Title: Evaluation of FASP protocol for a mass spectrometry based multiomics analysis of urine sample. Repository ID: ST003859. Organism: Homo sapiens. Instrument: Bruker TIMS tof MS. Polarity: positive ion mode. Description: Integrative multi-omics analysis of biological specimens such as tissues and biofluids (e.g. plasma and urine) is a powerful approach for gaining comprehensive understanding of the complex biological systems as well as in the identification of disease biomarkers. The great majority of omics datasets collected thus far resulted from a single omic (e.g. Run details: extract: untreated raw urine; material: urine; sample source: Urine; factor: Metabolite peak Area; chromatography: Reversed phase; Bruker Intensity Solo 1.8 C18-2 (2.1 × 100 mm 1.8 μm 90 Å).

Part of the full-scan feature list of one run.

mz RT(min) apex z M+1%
299.192 10.69 2.9e3 1 27
415.210 10.69 2.3e3 - -
281.168 10.69 1.9e3 - -
321.174 10.70 2.3e3 - -
386.194 10.72 7.0e3 1 22
194.006 10.73 5.8e3 - -
735.385 10.73 4.3e3 1 42
304.280 10.73 2.2e3 1 23
933.395 10.74 5.9e3 1 45
445.164 10.74 4.5e3 1 32
153.052 10.76 2.4e3 - -
252.127 10.77 6.1e3 - -
369.147 10.77 4.2e3 1 18
462.191 10.77 4.0e3 - -
483.119 10.77 2.8e3 1 30
332.275 10.78 3.2e3 1 28
911.302 10.78 2.2e3 1 48
291.116 10.79 1.7e3 - -
268.260 10.80 3.5e3 1 27
275.122 10.80 2.0e3 - -
490.200 10.80 1.8e3 1 22
311.142 10.83 2.7e3 - -
757.477 10.84 8.8e3 1 45
215.176 10.84 6.6e3 - -
199.145 10.84 4.4e3 1 17
505.211 10.84 2.7e3 - -
523.280 10.85 1.9e3 1 32
915.497 10.85 1.8e3 1 48
351.259 10.85 1.7e3 - -
956.492 10.86 6.5e3 - -
897.487 10.86 6.2e3 - -
835.396 10.87 1.9e3 1 53
993.539 10.88 5.3e3 - -
335.188 10.91 2.8e3 1 32
413.172 10.94 4.7e3 1 22
897.487 10.97 5.6e3 1 65
993.539 10.97 5.4e3 1 55
433.243 10.97 4.4e3 - -
757.478 10.97 3.7e3 1 45
950.533 10.98 4.5e3 1 50
957.495 10.98 2.3e3 - -
409.143 10.99 7.0e3 1 23
269.186 10.99 2.5e3 1 29
479.218 10.99 1.8e3 1 26
313.208 11.02 4.6e3 - -
324.116 11.02 1.9e3 - -
533.264 11.12 5.7e3 1 34
571.314 11.12 3.4e3 1 32
335.253 11.12 2.0e3 - -
317.243 11.13 6.6e3 1 29
475.262 11.13 3.7e3 1 34
281.222 11.13 2.0e3 - -
297.181 11.13 1.7e3 - -
325.157 11.20 2.9e3 1 32
244.224 11.20 2.1e3 1 26
299.196 11.20 3.4e3 - -
513.259 11.20 3.3e3 - -
515.218 11.20 2.3e3 - -
455.257 11.20 1.9e3 - -
279.227 11.21 2.1e3 1 24
331.110 11.22 1.8e3 - -
433.308 11.23 3.2e3 - -
443.218 11.28 2.2e3 - -
414.294 11.31 9.5e3 1 34
437.208 11.31 3.7e3 1 24
472.296 11.32 3.3e3 - -
473.267 11.32 1.8e3 - -
279.227 11.33 1.9e3 - -
315.248 11.33 1.9e3 - -
285.253 11.34 7.3e3 1 27
519.285 11.35 3.0e3 - -
324.116 11.35 1.9e3 - -
257.223 11.36 2.0e3 - -
320.225 11.38 2.5e3 1 22
430.288 11.44 2.3e3 1 28
273.217 11.49 1.8e3 1 21
517.233 11.50 3.3e3 - -
228.193 11.53 1.9e3 - -
513.259 11.55 1.9e3 - -
397.216 11.65 2.4e3 1 36
432.252 11.65 1.8e3 1 39
304.295 11.67 8.4e3 1 23
273.217 11.68 3.4e3 - -
255.207 11.70 3.1e3 1 18
489.239 11.70 2.2e3 1 36
302.264 11.71 3.7e3 - -
269.186 11.75 1.8e3 - -
438.212 11.77 3.0e3 - -
203.176 11.78 6.1e3 1 19
223.060 11.78 3.1e3 1 18
412.315 11.78 2.5e3 1 36
207.029 11.79 1.9e3 - -
489.239 11.82 2.2e3 1 36
374.358 11.84 1.9e3 1 24
419.198 11.87 1.9e3 - -
297.163 12.01 2.2e3 1 17
441.315 12.16 2.9e3 - -
237.145 12.20 1.8e3 1 20
387.175 12.28 6.3e3 1 28
795.323 12.28 2.1e3 1 49
